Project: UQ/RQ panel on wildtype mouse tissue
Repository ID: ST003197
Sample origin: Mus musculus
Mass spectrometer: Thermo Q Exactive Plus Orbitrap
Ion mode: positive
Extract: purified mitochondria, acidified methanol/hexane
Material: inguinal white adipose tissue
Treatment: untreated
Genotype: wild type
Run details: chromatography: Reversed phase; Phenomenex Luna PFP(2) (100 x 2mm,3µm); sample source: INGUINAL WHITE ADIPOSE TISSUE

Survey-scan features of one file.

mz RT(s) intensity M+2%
603.5 564 1.1e5 -
895.7 564 1.0e5 -
641.4 564 6.0e4 -
614.6 564 4.5e4 -
912.7 564 2.8e4 -
882.7 564 2.0e4 -
943.7 564 1.9e4 -
615.6 565 9.7e4 -
613.6 565 2.5e4 -
696.6 565 3.4e4 -
688.5 565 2.8e4 -
716.5 565 2.1e4 -
669.6 565 2.1e4 -
644.5 565 4.2e4 -
604.6 565 2.8e4 -
731.5 565 2.3e4 -
600.5 565 3.3e4 -
640.6 565 2.4e4 -
638.6 565 2.2e4 -
603.5 566 1.0e5 -
612.6 566 5.2e4 -
628.5 566 3.9e4 -
686.4 566 3.7e4 -
688.5 566 2.6e4 -
641.4 566 6.2e4 -
610.6 566 5.2e4 -
669.6 566 1.8e4 -
638.6 567 2.3e4 -
702.5 567 1.8e4 -
717.6 567 1.5e4 -
610.6 567 4.9e4 -
688.5 567 2.6e4 -
666.6 567 2.3e4 -
601.5 567 1.7e4 -
644.5 567 3.6e4 -
603.5 568 8.9e4 -
686.4 568 3.3e4 -
638.6 568 2.2e4 -
641.4 569 5.6e4 -
616.6 569 4.8e4 -
668.6 569 4.3e4 20
631.6 569 2.6e4 -
640.6 569 2.4e4 -
788.8 569 1.8e4 -
603.5 569 1.0e5 -
612.6 569 6.4e4 -
696.6 569 3.7e4 -
907.7 569 3.4e4 -
688.5 569 2.7e4 -
892.7 569 2.4e4 -
638.6 569 2.3e4 -
915.7 569 2.2e4 -
673.5 569 1.6e4 -
716.6 570 2.1e4 -
669.6 570 1.8e4 -
612.6 570 4.6e4 -
668.6 570 3.9e4 -
644.5 570 3.8e4 -
640.6 570 2.5e4 -
638.6 570 2.1e4 -
603.5 570 9.2e4 -
620.4 570 7.2e4 -
641.4 571 6.4e4 -
612.6 571 4.8e4 -
702.5 571 1.7e4 -
669.6 571 1.8e4 -
603.5 571 8.7e4 -
688.5 571 2.6e4 -
669.6 572 2.2e4 -
640.6 572 2.1e4 -
641.4 572 4.5e4 -
628.5 572 3.9e4 -
716.5 572 2.3e4 -
702.5 572 2.1e4 -
610.6 573 5.0e4 -
621.4 573 3.1e4 -
766.5 573 3.1e4 -
666.5 573 1.7e4 -
615.6 573 9.9e4 -
603.5 573 9.0e4 -
668.6 573 4.3e4 -
672.5 573 3.5e4 -
640.6 573 2.5e4 -
697.6 573 1.6e4 -
638.6 573 2.4e4 -
893.7 573 9.4e4 -
909.7 573 5.3e4 -
610.6 573 4.4e4 -
631.6 573 2.9e4 -
938.7 573 2.6e4 -
630.6 573 2.5e4 -
889.7 573 1.9e4 -
908.7 573 1.9e4 -
612.6 573 6.5e4 -
681.5 573 5.8e4 -
668.6 573 4.7e4 -
688.5 574 2.7e4 -
672.5 574 3.0e4 -
716.5 574 2.2e4 -
899.8 574 1.8e4 -
